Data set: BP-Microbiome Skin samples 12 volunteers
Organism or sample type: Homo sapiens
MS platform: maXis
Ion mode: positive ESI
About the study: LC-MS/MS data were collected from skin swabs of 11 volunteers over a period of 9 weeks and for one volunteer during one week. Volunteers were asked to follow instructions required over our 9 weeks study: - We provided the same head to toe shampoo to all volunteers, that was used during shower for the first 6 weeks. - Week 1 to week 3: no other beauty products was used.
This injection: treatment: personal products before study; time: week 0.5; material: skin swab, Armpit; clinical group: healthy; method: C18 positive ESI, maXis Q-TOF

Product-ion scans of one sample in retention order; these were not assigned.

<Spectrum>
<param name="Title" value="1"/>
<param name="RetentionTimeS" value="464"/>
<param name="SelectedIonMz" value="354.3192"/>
<m_z>354.322 332.305 331.314 213.147 157.103 74.978 141.125 226.949 220.931 255.138 337.249 129.076 331.871 109.102 227.129 349.311 262.107 216.928</m_z>
<rel_int>100 76 67 59 50 46 45 45 43 40 37 36 35 34 33 33 31 26</rel_int>
</Spectrum>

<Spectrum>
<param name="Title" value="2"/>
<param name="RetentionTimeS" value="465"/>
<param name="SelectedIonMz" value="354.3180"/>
<m_z>131.089 97.099 95.012 99.063 75.023 276.869 255.125 205.084 331.304 262.967 313.301 167.112 332.353 349.319 89.046 129.092 286.831 187.911</m_z>
<rel_int>100 70 54 54 53 53 53 44 41 40 37 34 34 34 31 31 31 30</rel_int>
</Spectrum>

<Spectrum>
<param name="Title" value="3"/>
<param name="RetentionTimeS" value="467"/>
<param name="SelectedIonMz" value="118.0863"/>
<m_z>118.088 107.416</m_z>
<rel_int>100 27</rel_int>
</Spectrum>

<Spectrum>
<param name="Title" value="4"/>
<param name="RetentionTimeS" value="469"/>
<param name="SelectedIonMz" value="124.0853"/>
<m_z>124.085 83.064 105.934 91.024 105.960</m_z>
<rel_int>100 56 38 37 35</rel_int>
</Spectrum>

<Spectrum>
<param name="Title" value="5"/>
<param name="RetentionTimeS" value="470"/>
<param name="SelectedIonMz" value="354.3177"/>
<m_z>331.305 354.319 115.058 209.175 349.307 219.179 297.840 213.135 77.006 117.076 147.084 149.102 99.062 110.061 314.296 272.248 337.165 331.918</m_z>
<rel_int>100 72 36 35 34 30 30 29 28 27 26 26 26 25 25 23 22 20</rel_int>
</Spectrum>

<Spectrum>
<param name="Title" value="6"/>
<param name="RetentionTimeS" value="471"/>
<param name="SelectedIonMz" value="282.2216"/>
<m_z>282.219 235.165 228.104 220.116 135.096 90.973 251.193 236.836</m_z>
<rel_int>100 57 40 37 36 31 31 14</rel_int>
</Spectrum>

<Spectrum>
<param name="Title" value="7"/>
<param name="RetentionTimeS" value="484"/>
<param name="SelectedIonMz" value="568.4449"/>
<m_z>551.456 190.006 536.398 177.107 327.205 551.386 320.867 462.734 517.339 184.884 363.796 474.577 150.981 231.203 443.251 414.260 435.364 358.349</m_z>
<rel_int>100 55 53 51 49 48 43 38 38 37 35 35 34 34 32 28 28 27</rel_int>
</Spectrum>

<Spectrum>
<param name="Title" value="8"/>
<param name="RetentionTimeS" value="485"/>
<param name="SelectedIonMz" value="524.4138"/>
<m_z>522.346 524.410 381.323 89.062 266.145 507.368 284.184 407.350 522.383 476.745 177.124 230.098 521.284 175.097 186.885 479.392 133.081 196.122</m_z>
<rel_int>100 87 61 59 59 58 56 55 55 53 52 52 49 47 47 47 45 45</rel_int>
</Spectrum>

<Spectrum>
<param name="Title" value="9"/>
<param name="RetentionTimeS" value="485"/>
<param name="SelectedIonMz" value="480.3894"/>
<m_z>435.362 480.386 239.151 436.370 240.154 463.406 112.889 240.108 125.094 133.085 199.123 464.403 221.144 434.800 434.162 437.133 213.100 429.893</m_z>
<rel_int>100 72 42 38 33 27 25 24 24 24 22 22 19 19 16 14 14 12</rel_int>
</Spectrum>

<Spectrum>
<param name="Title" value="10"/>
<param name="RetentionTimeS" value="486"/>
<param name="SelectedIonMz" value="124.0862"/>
<m_z>124.085 123.089</m_z>
<rel_int>100 40</rel_int>
</Spectrum>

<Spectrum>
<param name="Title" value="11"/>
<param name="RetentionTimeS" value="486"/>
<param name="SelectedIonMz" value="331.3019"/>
<m_z>331.304 149.063 139.095 99.064 97.099 95.018 105.031 269.248 117.071 97.044 248.917 243.741 180.913 231.152 240.928 271.946 313.292</m_z>
<rel_int>100 39 35 33 31 30 27 27 24 24 24 23 21 18 16 15 12</rel_int>
</Spectrum>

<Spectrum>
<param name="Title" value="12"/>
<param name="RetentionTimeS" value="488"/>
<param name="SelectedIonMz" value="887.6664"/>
<m_z>173.154 174.154 115.113 231.201 410.863 91.047 290.252 231.155 745.517 289.271 400.817 531.121 159.138 232.193 289.236 523.320 133.082 173.923</m_z>
<rel_int>100 66 65 63 36 35 30 29 29 27 27 27 27 25 25 25 22 22</rel_int>
</Spectrum>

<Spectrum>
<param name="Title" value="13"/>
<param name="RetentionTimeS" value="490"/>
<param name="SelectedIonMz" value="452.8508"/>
<m_z>173.151 131.071 232.178 168.080 203.164 115.075 174.971 270.231 233.188 281.233 90.977 175.132 330.927 115.111 339.249 115.092 385.262 235.904</m_z>
<rel_int>100 61 54 53 52 51 51 49 48 46 45 45 44 40 40 39 39 36</rel_int>
</Spectrum>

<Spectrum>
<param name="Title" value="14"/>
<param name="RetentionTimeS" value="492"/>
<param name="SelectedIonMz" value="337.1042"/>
<m_z>337.101 142.124 276.915 321.220 198.031 158.982 190.813</m_z>
<rel_int>100 28 20 20 15 14 9</rel_int>
</Spectrum>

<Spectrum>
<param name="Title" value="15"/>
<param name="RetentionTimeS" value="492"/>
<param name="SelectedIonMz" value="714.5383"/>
<m_z>714.537 177.110 342.912 206.838 133.084 437.207 344.320 506.888 583.989 198.879 158.964 485.339 503.091 678.418 227.203 427.247 385.230 474.690</m_z>
<rel_int>100 40 40 39 35 35 34 33 32 30 30 29 28 27 25 25 24 24</rel_int>
</Spectrum>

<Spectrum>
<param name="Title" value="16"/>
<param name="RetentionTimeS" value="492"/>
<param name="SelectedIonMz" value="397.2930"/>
<m_z>397.294 395.368 172.121 338.122 395.315 395.236 230.880 253.872 364.391 352.360 203.177 347.185 331.693 367.849</m_z>
<rel_int>100 52 35 34 27 22 20 19 19 17 15 15 11 10</rel_int>
</Spectrum>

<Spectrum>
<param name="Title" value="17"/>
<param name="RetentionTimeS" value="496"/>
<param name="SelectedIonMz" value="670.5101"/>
<m_z>670.514 159.137 331.226 349.285 205.112 409.326 281.233 625.502 502.792 184.074 311.216 604.614 464.702 549.008 184.895 379.221 155.182 221.144</m_z>
<rel_int>100 39 36 35 34 34 34 33 32 30 30 30 28 28 27 27 27 27</rel_int>
</Spectrum>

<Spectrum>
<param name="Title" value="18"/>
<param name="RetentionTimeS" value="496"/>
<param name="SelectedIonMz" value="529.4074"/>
<m_z>529.413 390.771 223.991 392.734 268.951 514.521 512.111 347.759 184.890 364.953 381.753 310.792 343.270 393.301 416.277 348.995 265.905 357.972</m_z>
<rel_int>100 44 42 41 40 40 38 37 36 36 35 34 33 32 32 31 31 31</rel_int>
</Spectrum>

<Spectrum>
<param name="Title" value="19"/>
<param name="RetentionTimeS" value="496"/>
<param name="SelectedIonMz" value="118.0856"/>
<m_z>118.087 115.970</m_z>
<rel_int>100 35</rel_int>
</Spectrum>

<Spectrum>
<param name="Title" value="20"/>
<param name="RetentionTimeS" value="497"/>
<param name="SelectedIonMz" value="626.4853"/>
<m_z>626.481 177.111 117.105 305.171 111.117 255.280 140.062 480.694 615.356 353.219 624.036 299.238 217.200 211.250 371.223 226.952 367.331 421.310</m_z>
<rel_int>100 20 18 17 15 14 14 13 13 13 13 12 12 11 11 11 11 11</rel_int>
</Spectrum>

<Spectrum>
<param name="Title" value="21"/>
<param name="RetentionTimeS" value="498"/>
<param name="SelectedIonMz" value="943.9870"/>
<m_z>940.627 226.001 140.069 173.157 407.089 305.856 115.077 231.198 265.063 274.081 237.166 779.504 267.210 346.792 577.708 328.998 349.199 478.896</m_z>
<rel_int>100 95 94 94 94 92 87 87 87 84 77 77 76 74 73 71 71 71</rel_int>
</Spectrum>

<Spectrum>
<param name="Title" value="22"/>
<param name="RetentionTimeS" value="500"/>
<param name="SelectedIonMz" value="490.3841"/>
<m_z>115.109 173.152 214.156 117.093 231.195 81.030 298.750 176.180 185.134 81.070 173.195 90.979 487.821 269.716 232.187 302.206 381.799 101.102</m_z>
<rel_int>100 96 44 36 31 31 25 23 23 22 22 22 21 21 21 19 19 18</rel_int>
</Spectrum>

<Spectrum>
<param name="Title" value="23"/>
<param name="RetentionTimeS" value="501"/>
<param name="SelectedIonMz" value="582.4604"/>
<m_z>582.456 580.406 183.204 100.083 101.092 176.980 267.184 416.870 252.869 298.873 425.843 565.466 297.689 536.872 450.813 133.087 580.099 222.141</m_z>
<rel_int>100 49 45 43 42 41 38 38 38 38 36 36 34 34 32 30 30 29</rel_int>
</Spectrum>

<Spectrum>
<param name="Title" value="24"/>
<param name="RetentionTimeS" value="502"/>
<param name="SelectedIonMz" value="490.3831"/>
<m_z>115.111 173.153 447.299 243.176 101.095 272.197 291.214 117.091 349.266 484.344 114.887 185.138 215.151 159.142 214.157 485.348 350.810 475.401</m_z>
<rel_int>100 62 44 36 34 30 30 26 25 23 22 21 21 19 19 19 19 19</rel_int>
</Spectrum>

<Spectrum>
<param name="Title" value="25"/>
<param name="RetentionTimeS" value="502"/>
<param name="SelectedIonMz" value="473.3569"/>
<m_z>80.947 471.336 175.134 396.834 155.911 426.750 184.881 232.190 459.384 412.982 117.091 413.908 173.174 233.169 257.081 437.956 471.384 449.379</m_z>
<rel_int>100 69 58 54 52 52 51 50 48 47 46 39 37 35 34 34 33 32</rel_int>
</Spectrum>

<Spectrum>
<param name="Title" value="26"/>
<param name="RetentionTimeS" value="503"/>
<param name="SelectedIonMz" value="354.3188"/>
<m_z>117.075 313.287 97.099 354.323 329.937 111.124 297.273 185.141 114.053 298.808 332.310 118.075 282.842 207.181 136.890 331.299 284.835 349.306</m_z>
<rel_int>100 87 83 77 72 70 67 66 65 65 60 59 58 53 47 47 45 45</rel_int>
</Spectrum>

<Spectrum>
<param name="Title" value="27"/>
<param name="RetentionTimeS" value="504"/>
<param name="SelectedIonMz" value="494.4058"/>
<m_z>494.402 449.387 115.110 175.134 214.153 231.204 212.996 218.865 332.658 239.200 478.412 184.889 447.804 484.352 488.331 296.090 492.880 186.144</m_z>
<rel_int>100 68 62 32 32 32 31 31 31 30 30 29 28 28 27 27 26 26</rel_int>
</Spectrum>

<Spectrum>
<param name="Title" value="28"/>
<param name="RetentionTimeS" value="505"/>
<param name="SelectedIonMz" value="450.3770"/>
<m_z>195.123 405.355 406.362 168.921 133.086 107.980 153.097 223.122 131.039 214.985 85.104 211.236 433.396 433.330 246.836 198.860 255.278 184.882</m_z>
<rel_int>100 96 65 63 56 55 55 53 52 52 50 50 48 44 43 39 39 38</rel_int>
</Spectrum>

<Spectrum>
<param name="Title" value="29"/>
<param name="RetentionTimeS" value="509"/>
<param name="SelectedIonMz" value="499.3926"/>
<m_z>499.399 166.096 279.818 304.842 172.905 162.914 191.055 356.924 455.336 123.125 308.731 221.135 360.761 416.022 184.884 292.223 497.356 497.391</m_z>
<rel_int>100 64 50 48 46 45 44 42 41 40 39 38 38 37 36 36 34 32</rel_int>
</Spectrum>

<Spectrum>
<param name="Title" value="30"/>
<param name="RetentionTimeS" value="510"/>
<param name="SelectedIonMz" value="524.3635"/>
<m_z>524.357 243.175 115.113 173.152 495.151 370.255 101.096 231.201 452.359 215.146 214.155 447.298 382.331 402.725 272.192 309.836 163.910 371.224</m_z>
<rel_int>100 53 52 46 40 31 29 29 28 26 26 26 24 23 23 23 22 22</rel_int>
</Spectrum>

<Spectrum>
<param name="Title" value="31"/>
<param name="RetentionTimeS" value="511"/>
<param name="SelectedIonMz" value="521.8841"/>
<m_z>115.110 173.155 214.154 117.089 81.029 185.130 521.889 231.200 272.194 233.179 77.061 289.240 116.113 269.717 369.259 291.269 487.314 249.203</m_z>
<rel_int>100 94 56 54 35 32 31 30 29 26 24 24 23 23 22 21 21 20</rel_int>
</Spectrum>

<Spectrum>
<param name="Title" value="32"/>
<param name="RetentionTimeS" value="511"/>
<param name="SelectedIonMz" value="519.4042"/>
<m_z>115.113 173.156 231.197 214.158 510.888 243.176 175.135 185.129 416.801 446.821 272.176 186.127 498.700 272.188 117.096 333.209 160.137 261.211</m_z>
<rel_int>100 70 31 30 29 26 25 24 23 22 22 20 20 20 20 20 19 18</rel_int>
</Spectrum>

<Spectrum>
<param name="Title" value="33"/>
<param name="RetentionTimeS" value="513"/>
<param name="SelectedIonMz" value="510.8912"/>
<m_z>115.111 173.157 117.091 101.096 233.184 231.199 174.155 270.228 284.808 175.134 193.142 249.206 469.397 224.980 118.094 243.178 261.705 214.160</m_z>
<rel_int>100 80 50 49 39 34 30 29 26 24 24 24 22 21 20 19 19 18</rel_int>
</Spectrum>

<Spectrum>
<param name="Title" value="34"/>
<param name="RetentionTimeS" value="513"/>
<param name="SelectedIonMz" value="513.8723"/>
<m_z>115.111 173.151 214.152 117.090 231.198 185.132 429.273 186.127 171.109 289.242 495.385 132.985 405.333 174.159 389.899 81.031 243.174 503.354</m_z>
<rel_int>100 51 46 45 45 41 38 36 27 27 27 26 25 23 23 22 22 22</rel_int>
</Spectrum>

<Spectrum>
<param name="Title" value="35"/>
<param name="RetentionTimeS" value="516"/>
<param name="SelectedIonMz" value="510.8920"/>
<m_z>173.152 233.174 231.198 117.090 115.111 291.216 102.070 159.141 241.200 185.132 214.157 289.240 470.367 482.414 181.950 407.297 101.100 184.898</m_z>
<rel_int>100 60 58 49 40 40 30 29 27 26 26 25 25 25 24 23 23 23</rel_int>
</Spectrum>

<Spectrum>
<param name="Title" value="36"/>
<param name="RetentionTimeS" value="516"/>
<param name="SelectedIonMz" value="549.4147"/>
<m_z>540.895 541.402 89.060 543.379 177.111 537.003 541.923 166.093 232.123 549.410 254.151 314.246 210.116 158.972 133.083 287.185 302.984 543.331</m_z>
<rel_int>100 71 69 64 50 49 48 47 46 43 43 43 42 39 38 38 38 37</rel_int>
</Spectrum>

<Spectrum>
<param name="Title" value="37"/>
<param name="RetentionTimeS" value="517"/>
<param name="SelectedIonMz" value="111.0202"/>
<m_z>107.011 100.013 111.023 109.005 98.008 99.012 108.877 100.038 97.007 109.137</m_z>
<rel_int>100 68 60 58 56 42 33 25 20 12</rel_int>
</Spectrum>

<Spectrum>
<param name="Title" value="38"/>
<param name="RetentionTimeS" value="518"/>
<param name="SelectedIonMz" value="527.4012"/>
<m_z>521.365 133.084 524.860 384.232 525.365 177.113 296.726 518.894 395.220 175.092 393.247 503.270 270.758 276.152 147.065 392.743 89.062 111.115</m_z>
<rel_int>100 89 81 77 74 62 58 53 48 43 43 43 38 38 37 36 36 35</rel_int>
</Spectrum>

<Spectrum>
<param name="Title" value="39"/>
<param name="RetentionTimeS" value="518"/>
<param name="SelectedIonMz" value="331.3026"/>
<m_z>331.300 282.194 212.866 232.887 149.058 313.356 277.879 284.805 118.069 302.822 313.297 245.249</m_z>
<rel_int>100 38 35 34 32 32 30 30 28 28 27 10</rel_int>
</Spectrum>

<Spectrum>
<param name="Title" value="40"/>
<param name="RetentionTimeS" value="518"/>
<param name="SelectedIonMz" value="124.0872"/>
<m_z>124.086 105.954</m_z>
<rel_int>100 11</rel_int>
</Spectrum>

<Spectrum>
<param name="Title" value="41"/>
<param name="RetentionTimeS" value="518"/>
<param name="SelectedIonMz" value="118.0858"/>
<m_z>118.089 88.976</m_z>
<rel_int>100 17</rel_int>
</Spectrum>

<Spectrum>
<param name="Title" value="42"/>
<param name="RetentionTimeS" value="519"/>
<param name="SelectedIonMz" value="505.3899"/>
<m_z>499.851 254.145 373.206 489.810 133.088 276.153 430.847 243.149 314.247 426.788 343.771 125.131 318.728 318.806 166.091 499.343 188.102 99.117</m_z>
<rel_int>100 82 73 68 66 60 57 56 56 56 55 52 51 50 49 48 47 46</rel_int>
</Spectrum>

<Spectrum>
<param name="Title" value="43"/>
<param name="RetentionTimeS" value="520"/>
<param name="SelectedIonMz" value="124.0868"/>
<m_z>124.087 84.054</m_z>
<rel_int>100 11</rel_int>
</Spectrum>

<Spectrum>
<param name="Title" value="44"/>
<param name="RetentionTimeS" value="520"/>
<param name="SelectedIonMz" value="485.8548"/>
<m_z>221.137 485.855 133.102 89.070 275.152 475.859 351.199 380.788 254.150 144.078 352.197 475.375 307.294 340.199 90.063 318.845 476.364 111.117</m_z>
<rel_int>100 76 75 71 71 71 68 68 67 66 65 65 64 64 63 63 63 62</rel_int>
</Spectrum>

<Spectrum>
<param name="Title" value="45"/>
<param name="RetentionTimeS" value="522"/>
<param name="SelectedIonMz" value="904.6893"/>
<m_z>904.698 133.089 309.217 382.784 532.717 205.146 733.769 158.962 235.092 413.274 177.107 254.282 310.197 342.781 379.826 369.835 834.515 387.184</m_z>
<rel_int>100 70 31 31 28 27 27 26 26 25 25 23 23 23 22 22 22 21</rel_int>
</Spectrum>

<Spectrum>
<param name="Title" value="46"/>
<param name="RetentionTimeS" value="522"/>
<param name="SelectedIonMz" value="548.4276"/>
<m_z>115.112 233.179 243.178 298.734 214.155 231.196 175.131 173.154 117.093 185.137 542.371 161.092 371.236 308.246 116.116 548.432 81.030 119.956</m_z>
<rel_int>100 81 74 67 65 64 59 56 45 43 43 42 41 40 38 38 38 38</rel_int>
</Spectrum>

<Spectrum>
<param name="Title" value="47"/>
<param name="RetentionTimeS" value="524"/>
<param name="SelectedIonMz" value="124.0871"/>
<m_z>124.088 123.092 124.035 123.043 123.971</m_z>
<rel_int>100 28 20 20 18</rel_int>
</Spectrum>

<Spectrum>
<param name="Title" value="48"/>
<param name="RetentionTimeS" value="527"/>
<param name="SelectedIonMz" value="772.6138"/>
<m_z>772.615 133.087 282.829 134.086 450.754 117.092 626.633 214.103 219.127 264.837 558.562 89.058 177.113 118.097 552.583 227.205 283.170 459.337</m_z>
<rel_int>100 32 26 25 24 23 22 22 22 21 21 21 21 20 20 20 19 18</rel_int>
</Spectrum>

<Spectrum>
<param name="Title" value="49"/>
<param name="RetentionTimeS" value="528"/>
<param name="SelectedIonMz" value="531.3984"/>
<m_z>117.091 115.112 175.133 327.831 442.754 233.177 529.380 173.152 181.133 80.947 184.890 313.275 513.409 171.135 119.095 226.948 175.161 284.818</m_z>
<rel_int>100 62 52 42 42 39 38 36 35 34 34 31 31 30 29 29 29 28</rel_int>
</Spectrum>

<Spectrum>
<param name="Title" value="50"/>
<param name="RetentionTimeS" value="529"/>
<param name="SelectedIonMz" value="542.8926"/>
<m_z>117.090 173.151 175.132 301.716 231.192 157.118 165.136 101.100 213.103 243.186 408.225 405.326 371.235 207.167 419.232 173.187 81.030 145.128</m_z>
<rel_int>100 98 96 78 67 65 64 61 60 58 58 57 55 54 54 53 52 52</rel_int>
</Spectrum>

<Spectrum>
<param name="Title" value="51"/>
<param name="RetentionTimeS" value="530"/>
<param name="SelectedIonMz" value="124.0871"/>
<m_z>124.087 124.035 123.087 123.969</m_z>
<rel_int>100 10 8 4</rel_int>
</Spectrum>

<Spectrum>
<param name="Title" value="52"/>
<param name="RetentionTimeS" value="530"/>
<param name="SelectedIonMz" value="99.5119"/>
<m_z>97.007 99.510 95.532</m_z>
<rel_int>100 97 88</rel_int>
</Spectrum>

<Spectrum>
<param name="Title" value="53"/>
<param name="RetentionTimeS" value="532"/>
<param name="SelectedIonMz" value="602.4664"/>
<m_z>602.467 599.464 582.497 254.294 570.530 301.219 599.520 190.898 300.229 240.151 594.476 291.194 343.130 376.771 496.722 510.790 507.748 599.878</m_z>
<rel_int>100 11 11 10 9 8 8 7 7 7 6 6 6 6 6 6 6 6</rel_int>
</Spectrum>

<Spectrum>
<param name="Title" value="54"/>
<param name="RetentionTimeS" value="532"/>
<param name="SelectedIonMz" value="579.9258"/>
<m_z>173.153 115.114 243.176 269.718 298.733 174.158 365.288 357.277 416.753 232.199 571.430 190.901 241.151 299.734 577.446 87.042 185.133 308.885</m_z>
<rel_int>100 80 56 55 49 48 42 38 32 31 31 31 30 30 30 29 29 29</rel_int>
</Spectrum>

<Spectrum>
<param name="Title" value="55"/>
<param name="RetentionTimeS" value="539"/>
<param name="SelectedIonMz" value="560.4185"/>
<m_z>117.090 175.133 233.179 81.070 108.085 231.162 176.130 284.818 291.228 173.119 174.158 173.154 203.166 115.114 465.716 204.148 100.079 378.185</m_z>
<rel_int>100 100 95 67 59 59 58 58 57 56 56 55 55 54 52 51 50 50</rel_int>
</Spectrum>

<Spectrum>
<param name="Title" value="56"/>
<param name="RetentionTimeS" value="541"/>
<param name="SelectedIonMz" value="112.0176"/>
<m_z>107.014 98.008 106.015 108.978 98.959 109.023</m_z>
<rel_int>100 99 92 72 69 69</rel_int>
</Spectrum>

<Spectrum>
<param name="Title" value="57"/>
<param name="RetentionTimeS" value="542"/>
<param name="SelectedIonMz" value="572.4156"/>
<m_z>173.154 117.089 231.198 185.133 115.111 311.222 136.073 347.286 214.157 301.218 255.983 391.259 251.187 371.242 227.939 234.182 81.029 116.118</m_z>
<rel_int>100 58 54 48 44 42 41 37 34 34 33 32 30 30 29 29 28 28</rel_int>
</Spectrum>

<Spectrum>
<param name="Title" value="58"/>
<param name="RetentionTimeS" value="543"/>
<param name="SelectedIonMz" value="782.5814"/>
<m_z>621.434 115.073 283.261 778.681 278.832 677.447 298.122 588.925 617.066 159.135 311.304 308.271 420.785 618.602 779.679 216.925 777.449 77.102</m_z>
<rel_int>100 86 77 62 55 54 51 50 50 47 47 45 45 45 45 43 43 42</rel_int>
</Spectrum>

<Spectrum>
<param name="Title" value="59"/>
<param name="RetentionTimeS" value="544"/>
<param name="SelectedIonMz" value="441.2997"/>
<m_z>185.892 184.887 140.070 415.743 350.226 317.158 413.254 356.827 333.852 190.021 268.828 322.840 306.894 324.811 301.264 394.731 266.178 200.858</m_z>
<rel_int>100 93 88 87 78 71 67 66 64 63 61 61 59 59 57 53 47 46</rel_int>
</Spectrum>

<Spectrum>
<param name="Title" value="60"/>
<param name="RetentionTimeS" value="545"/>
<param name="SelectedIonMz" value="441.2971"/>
<m_z>163.910 184.887 184.906 383.831 107.969 437.192 206.893 277.128 306.901 308.889 325.141 439.273 106.988 315.909 407.363 232.873 230.878 315.164</m_z>
<rel_int>100 89 88 85 79 73 71 67 67 65 65 65 61 58 58 49 45 45</rel_int>
</Spectrum>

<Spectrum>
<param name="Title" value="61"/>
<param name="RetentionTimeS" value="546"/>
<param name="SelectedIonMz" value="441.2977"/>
<m_z>441.302 230.883 268.261 338.722 113.134 226.946 107.967 369.239 296.134 140.072 288.953 311.125 80.947 315.165 184.885 285.819 235.077 269.797</m_z>
<rel_int>100 37 34 30 29 27 26 25 24 24 22 22 21 21 20 20 19 19</rel_int>
</Spectrum>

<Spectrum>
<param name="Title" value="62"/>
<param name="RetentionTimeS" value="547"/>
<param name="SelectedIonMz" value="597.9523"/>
<m_z>115.112 117.091 243.176 233.177 214.155 173.154 185.136 203.163 231.196 289.235 272.197 309.230 290.242 175.132 429.283 249.206 250.863 572.317</m_z>
<rel_int>100 61 57 47 44 36 34 31 30 29 28 28 26 25 24 18 18 18</rel_int>
</Spectrum>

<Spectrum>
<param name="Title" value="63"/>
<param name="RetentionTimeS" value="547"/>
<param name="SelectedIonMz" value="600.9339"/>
<m_z>214.156 173.153 115.111 117.093 231.196 243.176 272.197 175.149 291.211 328.299 337.114 174.153 233.180 255.163 101.095 195.146 215.163 185.140</m_z>
<rel_int>100 92 66 51 49 48 40 34 33 30 29 26 25 25 25 25 24 24</rel_int>
</Spectrum>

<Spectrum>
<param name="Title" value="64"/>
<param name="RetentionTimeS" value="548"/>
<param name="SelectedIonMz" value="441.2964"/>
<m_z>441.303 182.892 439.497 180.916 184.889 423.426 82.944 226.958 285.224 426.311 300.812 306.900 424.724 258.003</m_z>
<rel_int>100 22 19 17 17 16 16 14 14 14 12 12 9 4</rel_int>
</Spectrum>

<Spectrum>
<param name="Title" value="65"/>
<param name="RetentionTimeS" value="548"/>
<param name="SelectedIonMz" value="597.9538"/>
<m_z>173.153 117.089 115.112 233.175 214.155 174.157 175.137 81.032 115.078 185.131 301.219 307.247 243.179 272.194 101.099 159.137 270.223 116.111</m_z>
<rel_int>100 59 54 43 33 26 25 18 18 18 17 17 17 16 16 14 13 12</rel_int>
</Spectrum>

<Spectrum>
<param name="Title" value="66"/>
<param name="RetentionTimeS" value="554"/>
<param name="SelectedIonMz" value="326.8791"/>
<m_z>158.967 279.905 90.975 261.903 284.905 199.132 265.245 325.205 208.879 320.092 251.922 190.904 191.063 282.819 252.910 263.896 222.865 215.893</m_z>
<rel_int>100 66 65 64 57 52 52 52 42 40 39 37 37 37 36 25 25 23</rel_int>
</Spectrum>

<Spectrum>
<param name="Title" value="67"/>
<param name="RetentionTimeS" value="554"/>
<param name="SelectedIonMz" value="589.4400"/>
<m_z>589.433 115.112 234.172 175.131 132.985 88.982 117.090 233.170 291.225 238.905 301.222 298.753 291.201 578.402 587.418 444.714 541.706 185.889</m_z>
<rel_int>100 97 66 61 56 51 50 50 48 46 46 45 44 44 44 42 42 41</rel_int>
</Spectrum>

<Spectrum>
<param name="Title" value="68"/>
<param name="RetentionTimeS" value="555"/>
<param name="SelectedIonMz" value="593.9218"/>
<m_z>115.110 173.151 283.076 184.914 214.152 117.091 284.827 343.333 272.199 545.405 175.134 158.962 190.907 314.821 348.283 157.118 260.167 166.919</m_z>
<rel_int>100 73 65 51 51 49 49 48 47 46 45 43 40 40 38 37 37 36</rel_int>
</Spectrum>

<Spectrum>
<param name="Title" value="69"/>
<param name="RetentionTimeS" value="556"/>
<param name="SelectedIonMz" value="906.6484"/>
<m_z>582.546 564.537 266.284 565.536 583.550 284.296 248.169 584.541 648.735 295.100 701.799 781.539 210.927 185.891 235.254 302.305 738.536 264.258</m_z>
<rel_int>100 93 50 38 38 30 24 22 21 21 20 20 20 19 19 19 18 18</rel_int>
</Spectrum>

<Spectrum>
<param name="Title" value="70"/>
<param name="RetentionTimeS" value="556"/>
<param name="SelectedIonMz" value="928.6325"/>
<m_z>928.631 227.201 594.675 663.461 926.827 184.890 369.881 590.493 611.414 880.906 542.646 418.801 606.557 758.656 448.832 677.384 284.808 445.330</m_z>
<rel_int>100 25 24 24 23 23 23 23 23 22 21 21 21 21 20 20 20 19</rel_int>
</Spectrum>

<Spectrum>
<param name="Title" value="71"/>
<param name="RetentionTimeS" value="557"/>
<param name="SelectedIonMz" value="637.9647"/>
<m_z>637.964 173.154 115.111 298.740 272.698 272.197 231.197 243.178 117.088 214.158 301.222 233.176 635.984 173.195 629.451 311.220 101.099 279.216</m_z>
<rel_int>100 62 59 49 48 47 41 39 32 31 30 30 26 22 22 22 19 19</rel_int>
</Spectrum>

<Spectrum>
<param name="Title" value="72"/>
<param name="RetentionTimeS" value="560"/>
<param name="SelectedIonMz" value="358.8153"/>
<m_z>330.092 105.036 184.894 357.192 83.086 190.902 321.813 120.074 329.082 330.284 192.901 303.113 316.843 185.212 357.253 244.845 185.884</m_z>
<rel_int>100 97 94 84 81 72 65 63 63 62 56 54 46 44 44 37 26</rel_int>
</Spectrum>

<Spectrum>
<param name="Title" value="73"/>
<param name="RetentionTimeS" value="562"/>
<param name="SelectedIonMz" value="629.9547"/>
<m_z>173.154 115.111 214.156 243.177 117.091 174.156 231.198 233.178 101.095 116.116 175.136 185.133 307.250 272.201 301.218 99.042 270.218 487.324</m_z>
<rel_int>100 58 44 29 26 20 20 20 18 18 15 15 15 14 14 13 11 11</rel_int>
</Spectrum>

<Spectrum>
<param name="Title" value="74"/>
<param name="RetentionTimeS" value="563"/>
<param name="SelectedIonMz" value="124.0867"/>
<m_z>124.087 85.938</m_z>
<rel_int>100 6</rel_int>
</Spectrum>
